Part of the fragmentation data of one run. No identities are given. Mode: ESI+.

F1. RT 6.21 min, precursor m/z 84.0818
57.937 64 / 43.058 157 / 42.038 1000 / 41.042 346

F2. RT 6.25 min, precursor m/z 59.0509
59.049 84 / 53.003 53 / 44.031 77 / 43.020 1000 / 42.013 164 / 41.041 80

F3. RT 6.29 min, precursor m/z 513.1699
513.370 240 / 513.340 150 / 513.311 30 / 513.166 1000

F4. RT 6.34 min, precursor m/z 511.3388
511.344 1000 / 494.287 233 / 466.295 58 / 395.222 36 / 395.211 60 / 296.144 57 / 248.153 57 / 247.143 57 / 220.155 80 / 219.146 53 / 199.146 34 / 174.127 40 / 120.080 95 / 72.082 36

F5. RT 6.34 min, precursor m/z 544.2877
425.201 326 / 323.125 1000 / 323.105 131 / 291.105 332 / 276.070 81 / 275.213 40 / 263.104 237 / 147.078 103

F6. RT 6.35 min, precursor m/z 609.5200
355.061 522 / 338.262 39 / 316.227 1000 / 296.255 147 / 294.238 183 / 279.232 356 / 278.251 284 / 278.237 71 / 267.004 104 / 261.221 310 / 233.227 98 / 175.074 127 / 155.105 53 / 109.102 33

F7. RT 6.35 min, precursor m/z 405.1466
387.248 169 / 387.230 525 / 351.204 143 / 295.165 98 / 253.121 121 / 241.126 207 / 233.136 116 / 211.073 125 / 163.068 97 / 133.063 198 / 121.063 168 / 119.085 167 / 107.050 118 / 105.071 1000

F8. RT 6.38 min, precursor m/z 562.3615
545.257 1000 / 509.330 243 / 485.318 237 / 318.242 144 / 294.254 139 / 210.075 78 / 173.081 602 / 155.072 151 / 93.073 52 / 86.097 75 / 70.064 45

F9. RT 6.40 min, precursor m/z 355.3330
261.213 1000 / 250.963 82 / 181.157 69 / 133.063 59 / 123.117 114 / 79.058 138 / 73.051 44 / 60.081 440

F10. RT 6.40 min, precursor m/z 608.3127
355.118 703 / 330.168 175 / 295.242 207 / 295.230 394 / 294.240 165 / 289.147 246 / 278.249 1000 / 261.218 214 / 243.205 301 / 187.077 379 / 184.172 131 / 175.075 128 / 105.069 99 / 95.086 106

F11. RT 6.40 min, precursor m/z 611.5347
357.078 66 / 356.078 131 / 316.228 1000 / 316.214 139 / 298.279 315 / 281.224 262 / 278.251 433 / 263.239 169 / 261.220 365 / 243.209 271 / 222.185 78 / 109.107 36 / 71.093 59

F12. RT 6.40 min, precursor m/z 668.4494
393.178 129 / 338.272 359 / 278.249 1000 / 261.235 158 / 261.224 237 / 261.217 105 / 243.210 431 / 193.085 226 / 177.162 87 / 177.058 87 / 173.128 86 / 137.136 76 / 123.115 162 / 80.049 87

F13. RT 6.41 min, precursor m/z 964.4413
964.436 1000 / 947.428 14 / 671.292 16 / 585.256 24 / 517.224 14 / 499.213 32 / 431.190 53 / 413.179 75 / 345.150 28 / 327.146 110 / 259.118 12 / 241.107 97 / 155.070 149 / 69.035 32

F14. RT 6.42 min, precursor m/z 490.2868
454.324 1000 / 444.148 198 / 362.210 179 / 195.034 947 / 146.105 113 / 124.085 52 / 116.968 353

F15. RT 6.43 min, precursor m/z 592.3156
441.197 1000 / 409.177 642 / 345.157 295 / 339.128 390 / 317.141 610 / 296.257 364 / 279.248 884 / 278.265 397 / 278.248 441 / 262.222 343 / 261.234 812 / 227.096 239 / 161.135 503 / 85.067 365

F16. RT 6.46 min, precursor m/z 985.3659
985.363 1000 / 969.451 59 / 969.396 138 / 969.357 148 / 883.358 10 / 883.320 10 / 813.348 13 / 797.317 10 / 641.245 9 / 641.206 17 / 625.234 9 / 539.229 26 / 453.163 13 / 195.067 12

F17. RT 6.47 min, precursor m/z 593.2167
499.657 271 / 471.180 263 / 425.102 1000 / 355.070 685 / 317.138 648 / 287.122 205 / 281.057 305 / 280.256 406 / 241.027 376 / 194.999 254 / 97.026 299 / 85.065 112 / 83.051 826 / 69.034 151

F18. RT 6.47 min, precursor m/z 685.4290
667.427 687 / 667.409 983 / 520.355 379 / 520.336 114 / 430.095 276 / 421.287 409 / 421.267 205 / 410.244 135 / 407.263 1000 / 386.329 131 / 376.259 64 / 373.183 64 / 308.196 525 / 195.111 325

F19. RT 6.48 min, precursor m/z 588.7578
471.199 103 / 395.182 69 / 327.147 474 / 309.132 83 / 294.244 67 / 263.121 56 / 245.104 543 / 227.091 682 / 209.076 187 / 109.028 50 / 101.060 125 / 97.028 127 / 83.051 1000 / 55.057 150

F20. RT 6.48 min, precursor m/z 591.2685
410.140 350 / 409.136 841 / 349.109 376 / 327.151 286 / 309.139 253 / 278.248 240 / 261.226 186 / 237.097 199 / 227.091 497 / 209.083 332 / 183.052 234 / 127.048 243 / 97.028 191 / 83.050 1000

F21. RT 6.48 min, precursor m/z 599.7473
593.218 164 / 529.190 131 / 499.667 387 / 425.114 293 / 411.122 178 / 409.156 147 / 399.106 233 / 336.096 133 / 327.143 628 / 281.072 196 / 227.093 537 / 139.008 131 / 101.061 179 / 83.050 1000

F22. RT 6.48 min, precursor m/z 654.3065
654.297 1000 / 637.249 96 / 619.276 150 / 599.729 46 / 469.210 82 / 351.159 94 / 277.123 74 / 207.103 46 / 163.074 281 / 159.085 68 / 147.080 46 / 133.065 51 / 107.047 72 / 83.048 89

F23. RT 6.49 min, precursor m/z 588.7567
489.200 245 / 471.182 75 / 327.145 646 / 309.133 81 / 245.102 411 / 227.091 1000 / 209.081 171 / 127.042 146 / 109.028 108 / 101.059 165 / 97.030 109 / 83.051 970 / 81.033 121 / 55.057 178

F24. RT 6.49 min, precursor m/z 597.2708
571.239 85 / 489.195 329 / 471.185 130 / 328.146 84 / 327.144 677 / 309.134 141 / 245.102 559 / 227.091 831 / 209.081 198 / 127.039 94 / 101.061 180 / 97.029 84 / 83.050 1000 / 55.057 82

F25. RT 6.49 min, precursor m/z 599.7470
511.180 214 / 499.663 241 / 499.165 140 / 425.107 292 / 411.128 165 / 399.114 120 / 336.095 127 / 327.141 482 / 309.130 143 / 281.073 139 / 227.092 545 / 101.061 136 / 83.050 1000 / 55.057 131

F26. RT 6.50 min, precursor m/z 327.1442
251.047 125 / 215.021 116 / 152.063 220 / 121.105 87 / 101.062 109 / 99.045 79 / 98.985 628 / 97.033 156 / 83.050 1000 / 81.074 134 / 80.976 53 / 77.042 52 / 55.056 474 / 53.041 58

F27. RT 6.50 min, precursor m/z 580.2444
489.206 248 / 471.188 63 / 453.154 55 / 409.187 98 / 327.146 543 / 309.129 79 / 245.102 548 / 227.092 825 / 209.081 181 / 127.040 105 / 109.029 94 / 101.060 145 / 83.050 1000 / 55.056 76

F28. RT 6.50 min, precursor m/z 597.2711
507.213 65 / 489.198 345 / 471.184 147 / 453.175 116 / 327.145 723 / 309.135 141 / 245.103 601 / 227.093 866 / 209.081 207 / 127.039 86 / 101.061 171 / 97.029 78 / 83.050 1000 / 55.057 99

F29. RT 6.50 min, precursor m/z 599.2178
599.215 1000 / 499.664 102 / 499.163 320 / 425.112 219 / 399.111 318 / 365.089 89 / 336.098 166 / 327.143 96 / 281.072 122 / 249.043 80 / 227.092 206 / 139.008 79 / 97.030 123 / 83.051 430

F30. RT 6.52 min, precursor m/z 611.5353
356.073 72 / 318.242 97 / 316.289 244 / 316.228 1000 / 298.276 467 / 296.257 237 / 281.251 159 / 280.268 143 / 278.248 313 / 261.225 211 / 245.231 63 / 243.209 82 / 163.151 79 / 109.100 70

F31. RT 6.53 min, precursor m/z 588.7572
489.200 135 / 471.177 110 / 453.173 141 / 328.145 111 / 327.146 413 / 245.103 530 / 227.091 724 / 209.082 169 / 127.037 69 / 109.027 58 / 101.060 148 / 97.028 50 / 83.050 1000 / 55.057 135

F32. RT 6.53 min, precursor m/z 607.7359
599.717 475 / 511.193 294 / 443.092 137 / 443.069 205 / 327.141 1000 / 309.139 172 / 294.237 167 / 283.015 381 / 278.250 217 / 249.060 154 / 227.086 610 / 156.141 163 / 83.049 885 / 55.056 181

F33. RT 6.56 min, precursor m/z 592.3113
455.206 556 / 441.197 292 / 321.115 249 / 317.141 309 / 301.140 241 / 296.252 299 / 293.134 743 / 263.124 282 / 209.083 1000 / 179.066 256 / 177.058 185 / 163.077 729 / 161.058 837 / 131.050 652

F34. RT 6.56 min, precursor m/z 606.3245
455.220 51 / 455.202 304 / 353.161 134 / 353.138 1000 / 338.111 131 / 310.118 42 / 306.084 125 / 294.242 510 / 279.153 318 / 156.100 89

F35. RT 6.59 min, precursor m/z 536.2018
536.208 851 / 469.144 293 / 415.045 512 / 326.958 385 / 321.115 243 / 298.069 167 / 297.083 150 / 297.064 299 / 281.053 1000 / 235.071 148 / 163.076 148 / 147.068 246 / 124.990 172 / 69.035 160

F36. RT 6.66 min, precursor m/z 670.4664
653.446 51 / 409.271 121 / 320.262 71 / 280.259 1000 / 263.236 629 / 245.225 188 / 163.151 102 / 142.129 48 / 133.099 69 / 95.088 88

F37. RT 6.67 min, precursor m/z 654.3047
654.305 1000 / 636.423 53 / 513.233 47 / 473.186 45 / 325.134 44 / 307.125 48 / 295.136 74 / 263.111 59 / 195.083 48 / 177.090 87 / 163.074 110 / 133.065 123 / 121.065 49 / 107.048 99

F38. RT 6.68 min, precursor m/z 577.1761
577.175 923 / 549.194 137 / 549.172 389 / 546.172 91 / 546.144 228 / 545.173 68 / 545.150 68 / 534.192 90 / 534.158 1000 / 533.146 237 / 517.145 67 / 426.200 222 / 324.130 255 / 323.126 158

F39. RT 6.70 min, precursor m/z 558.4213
558.423 1000 / 541.428 119 / 291.205 88 / 291.190 88 / 215.199 75 / 177.103 68 / 133.089 237 / 123.121 57 / 89.059 242 / 45.037 26

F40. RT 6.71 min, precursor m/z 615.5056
615.501 33 / 337.231 34 / 321.279 54 / 320.255 216 / 319.258 36 / 318.299 130 / 318.242 1000 / 317.250 36 / 317.230 36 / 242.250 47

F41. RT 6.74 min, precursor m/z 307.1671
195.072 442 / 110.974 1000 / 105.071 324 / 95.083 309 / 81.069 570 / 77.038 555

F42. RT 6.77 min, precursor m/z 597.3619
579.351 156 / 327.151 208 / 327.131 203 / 321.255 159 / 320.257 178 / 319.238 474 / 318.238 525 / 309.135 1000 / 302.266 486 / 282.272 375 / 281.266 864 / 280.264 471 / 264.241 187 / 245.230 125

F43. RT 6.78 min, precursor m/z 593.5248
296.259 1000 / 280.263 147 / 279.232 509 / 278.240 42 / 263.239 49 / 261.222 59 / 109.102 33 / 95.085 41

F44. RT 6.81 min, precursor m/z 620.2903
345.156 160 / 341.084 212 / 327.149 260 / 323.257 233 / 323.217 155 / 323.187 155 / 323.132 207 / 322.263 155 / 321.254 309 / 320.256 412 / 318.236 1000 / 241.105 223 / 155.069 680 / 69.034 572

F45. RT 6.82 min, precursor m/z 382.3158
365.305 40 / 364.215 317 / 336.226 43 / 336.214 34 / 334.198 52 / 318.211 1000 / 316.211 34 / 316.194 150 / 153.048 35 / 109.992 34 / 89.062 60 / 84.961 41

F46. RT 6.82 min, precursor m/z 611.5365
318.241 610 / 316.285 67 / 316.224 371 / 296.258 87 / 281.263 155 / 280.264 1000 / 263.241 109 / 245.230 105 / 241.103 39 / 165.126 65 / 163.148 43 / 149.131 41 / 109.101 70 / 95.083 57

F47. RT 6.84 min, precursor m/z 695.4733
695.467 1000 / 678.400 186 / 649.466 182 / 398.177 71 / 397.195 213 / 382.218 186 / 381.210 70 / 352.204 357 / 334.220 87 / 309.249 84 / 297.267 82 / 215.103 105 / 184.028 97 / 142.163 113

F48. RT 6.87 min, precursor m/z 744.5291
449.155 86 / 447.288 133 / 447.240 39 / 429.289 77 / 320.267 40 / 320.250 83 / 318.240 106 / 296.260 76 / 294.245 44 / 280.264 1000 / 263.238 225 / 245.229 186 / 181.084 70 / 147.081 43

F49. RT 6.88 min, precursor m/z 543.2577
441.203 97 / 339.121 586 / 307.095 378 / 279.122 1000 / 246.139 81 / 215.072 376 / 179.070 453 / 172.056 148 / 161.060 456 / 151.039 391 / 147.045 106 / 137.062 120 / 119.056 90 / 57.073 85

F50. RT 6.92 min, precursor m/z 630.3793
335.227 143 / 335.132 44 / 334.219 44 / 334.203 33 / 327.178 33 / 318.270 43 / 318.243 1000 / 317.211 112 / 290.269 427 / 133.068 52

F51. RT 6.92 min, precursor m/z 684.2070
684.199 1000 / 649.408 195 / 429.080 264 / 355.076 192 / 341.034 376 / 318.229 364 / 290.275 87 / 280.274 43 / 280.256 171 / 279.236 213 / 242.255 40 / 207.031 37 / 175.145 135 / 72.086 22

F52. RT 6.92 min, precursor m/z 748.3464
748.343 1000 / 451.223 133 / 287.099 106 / 163.075 53 / 133.063 96

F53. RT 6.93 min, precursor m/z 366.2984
348.249 179 / 348.236 358 / 320.228 343 / 302.234 1000 / 181.086 258 / 133.101 74 / 133.067 221 / 119.088 139 / 107.048 99 / 95.086 187

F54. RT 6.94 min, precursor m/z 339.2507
275.199 214 / 196.134 180 / 162.067 328 / 107.085 1000 / 95.084 502 / 83.085 117 / 81.072 464

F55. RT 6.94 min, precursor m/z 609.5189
355.067 147 / 297.267 72 / 296.257 1000 / 295.325 53 / 281.061 130 / 280.232 156 / 279.241 207 / 279.222 138 / 261.230 92 / 159.114 39 / 149.134 38 / 137.130 97 / 73.049 44

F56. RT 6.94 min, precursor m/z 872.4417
573.293 290 / 471.199 1000 / 457.193 52 / 453.203 155 / 453.189 103 / 439.169 254 / 387.153 48 / 369.143 419 / 353.140 137 / 351.117 136 / 337.124 134 / 309.117 171 / 245.085 152

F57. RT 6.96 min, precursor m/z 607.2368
607.228 256 / 488.253 306 / 319.234 247 / 296.249 298 / 294.144 802 / 293.139 828 / 224.100 415 / 223.095 749 / 210.084 452 / 209.079 1000 / 193.087 193 / 179.067 440 / 177.056 345 / 162.064 132

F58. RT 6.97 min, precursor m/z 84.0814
68.049 48 / 57.937 99 / 53.006 42 / 43.058 83 / 42.037 1000 / 41.041 327

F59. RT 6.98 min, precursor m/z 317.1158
189.118 1000 / 177.050 726 / 121.104 200 / 95.083 266 / 91.049 694 / 81.067 489 / 79.055 647 / 69.068 453 / 57.072 137

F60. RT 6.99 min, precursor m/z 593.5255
296.258 1000 / 280.264 120 / 279.232 405 / 263.238 33 / 261.223 51 / 169.122 47 / 135.116 35 / 127.112 102

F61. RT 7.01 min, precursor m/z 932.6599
637.394 246 / 636.398 158 / 635.395 1000 / 454.327 119 / 453.339 520 / 435.357 218 / 435.326 320 / 427.321 173 / 409.300 113 / 297.265 277 / 296.260 372 / 280.262 719 / 165.059 161 / 147.043 135

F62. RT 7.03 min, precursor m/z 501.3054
501.301 328 / 465.299 379 / 455.109 1000 / 451.791 560 / 441.190 246 / 421.265 120 / 395.260 233 / 307.149 308 / 303.197 408 / 301.142 203 / 257.228 376 / 223.167 787 / 195.075 327 / 95.085 171

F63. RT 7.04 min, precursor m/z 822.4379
425.195 941 / 393.172 50 / 323.129 987 / 297.240 43 / 296.256 1000 / 291.103 300 / 279.232 430 / 277.223 63 / 161.067 32 / 161.058 95 / 149.025 61 / 137.127 59 / 137.058 139 / 127.117 106

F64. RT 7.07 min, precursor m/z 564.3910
296.251 82 / 279.230 79 / 279.156 66 / 269.213 736 / 251.198 1000 / 223.209 71 / 205.086 136 / 149.023 520 / 123.117 35

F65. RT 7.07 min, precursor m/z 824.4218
585.282 79 / 585.258 79 / 585.237 79 / 483.178 251 / 483.168 48 / 425.214 101 / 323.125 205 / 318.238 338 / 291.102 232 / 285.112 1000 / 280.261 82 / 253.087 730 / 137.062 102

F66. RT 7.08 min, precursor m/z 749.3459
749.342 454 / 621.277 96 / 603.246 190 / 517.220 141 / 499.211 95 / 431.198 264 / 413.190 94 / 413.174 157 / 363.157 110 / 345.158 300 / 327.145 230 / 241.108 358 / 155.071 1000 / 69.035 448

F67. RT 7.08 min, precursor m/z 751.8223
751.827 887 / 453.167 551 / 384.108 254 / 383.096 422 / 367.161 83 / 297.074 223 / 281.116 109 / 281.100 289 / 155.074 833 / 133.086 149 / 69.036 1000

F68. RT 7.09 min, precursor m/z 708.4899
708.496 1000 / 691.486 69 / 691.454 158 / 579.337 76 / 413.192 128 / 411.243 106 / 321.253 70 / 318.246 126 / 280.267 57 / 277.214 44 / 233.197 40 / 211.136 46 / 177.112 38 / 133.087 39

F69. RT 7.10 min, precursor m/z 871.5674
576.311 183 / 527.250 75 / 457.221 286 / 425.194 111 / 393.162 45 / 323.129 97 / 296.258 1000 / 291.104 88 / 279.230 95 / 263.133 65 / 199.077 76 / 193.086 324 / 179.069 57 / 161.059 115

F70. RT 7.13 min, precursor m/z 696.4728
696.471 782 / 650.459 373 / 399.241 541 / 399.215 874 / 398.214 182 / 381.210 1000 / 355.241 97 / 353.181 241 / 334.209 254 / 320.256 111 / 318.247 241 / 318.213 339 / 299.163 171 / 297.275 101

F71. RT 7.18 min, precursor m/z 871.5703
457.218 50 / 425.198 113 / 393.164 33 / 323.124 96 / 296.258 1000 / 279.234 131 / 263.129 62 / 193.086 110 / 135.116 46

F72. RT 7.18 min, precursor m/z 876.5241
582.284 89 / 581.314 52 / 581.270 844 / 323.133 56 / 318.239 1000 / 296.255 72 / 291.104 80 / 278.237 31 / 193.087 111 / 163.071 45 / 161.059 39

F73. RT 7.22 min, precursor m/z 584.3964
318.239 73 / 301.216 125 / 297.234 34 / 284.190 1000 / 279.234 101

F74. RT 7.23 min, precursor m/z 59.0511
53.002 115 / 44.028 31 / 43.020 1000 / 42.014 151 / 41.041 36

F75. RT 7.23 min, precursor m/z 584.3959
301.216 72 / 297.260 119 / 284.189 1000 / 280.270 33 / 279.232 137 / 261.221 43

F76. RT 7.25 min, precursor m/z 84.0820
57.937 91 / 53.003 36 / 43.057 168 / 42.036 1000 / 41.042 252

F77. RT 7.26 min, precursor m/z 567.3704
301.217 214 / 297.266 123 / 296.254 98 / 284.187 1000 / 280.242 128 / 280.176 64 / 279.241 63 / 254.253 30 / 253.224 91 / 107.051 64 / 105.069 39

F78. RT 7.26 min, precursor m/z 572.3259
572.324 37 / 555.435 54 / 555.414 180 / 289.143 1000 / 120.957 185

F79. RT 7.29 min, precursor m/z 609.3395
609.339 1000 / 607.450 27 / 297.263 102 / 296.262 103 / 280.249 26 / 279.232 26 / 261.225 10 / 243.213 6 / 234.226 9 / 170.152 5 / 161.131 6

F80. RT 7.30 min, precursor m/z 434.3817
434.379 1000 / 399.268 104 / 342.330 145 / 305.107 68 / 163.071 17 / 132.101 67

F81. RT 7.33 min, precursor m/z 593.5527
298.273 121 / 297.262 59 / 296.257 1000 / 281.249 84 / 280.261 113 / 279.233 285 / 263.237 57 / 261.222 125 / 243.211 38 / 233.225 144 / 167.144 50 / 163.146 46 / 127.115 36 / 121.101 37

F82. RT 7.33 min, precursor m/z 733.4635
733.459 1000 / 705.453 59 / 620.412 372 / 586.392 54 / 467.280 96 / 374.248 21 / 360.235 158 / 311.267 78 / 311.251 59 / 261.154 152 / 131.089 25

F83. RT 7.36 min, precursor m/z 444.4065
444.404 1000 / 427.309 167 / 391.360 160 / 382.381 474 / 382.359 40 / 165.089 104 / 95.052 79 / 69.067 17

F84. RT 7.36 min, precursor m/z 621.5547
324.289 395 / 308.292 232 / 307.267 193 / 296.259 1000 / 279.238 147 / 233.218 202 / 169.123 86 / 95.087 65 / 57.074 50

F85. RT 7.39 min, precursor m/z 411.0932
411.097 1000 / 351.161 15 / 347.243 44 / 240.223 202 / 225.040 47 / 207.029 216 / 191.008 11 / 173.091 42 / 136.922 28 / 133.010 27 / 114.129 17 / 95.096 15 / 93.069 23

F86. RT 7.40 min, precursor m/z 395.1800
377.307 970 / 100.113 1000 / 95.083 162 / 93.067 321

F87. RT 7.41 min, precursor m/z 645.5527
609.368 35 / 604.359 52 / 423.356 59 / 349.291 53 / 348.282 1000 / 347.230 119 / 320.253 746 / 319.203 38 / 256.263 34

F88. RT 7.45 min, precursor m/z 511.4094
511.407 1000 / 280.259 329 / 263.239 718 / 172.129 193 / 163.072 125 / 155.104 122 / 149.126 180 / 133.102 113 / 121.068 162 / 119.084 214 / 107.052 153 / 91.054 47 / 67.053 161

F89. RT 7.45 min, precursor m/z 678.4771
678.471 1000 / 661.461 165 / 661.437 66 / 395.169 51 / 291.233 22 / 247.202 121 / 177.113 137 / 165.096 33 / 163.111 33 / 121.069 99 / 111.080 27 / 93.069 25 / 89.058 152

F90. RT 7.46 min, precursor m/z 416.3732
416.375 1000 / 368.363 233 / 354.338 114 / 324.315 241 / 132.104 42 / 85.103 11 / 45.037 24

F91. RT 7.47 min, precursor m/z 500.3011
465.366 355 / 325.178 396 / 299.136 427 / 224.123 329 / 217.161 886 / 206.075 237 / 80.049 1000

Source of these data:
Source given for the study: unidentified soil organisms
Instrument: TripleTOF 5600
Method: positive mode, TripleTOF 5600
Material: soil
Project: Nitrogen deposition soil samples
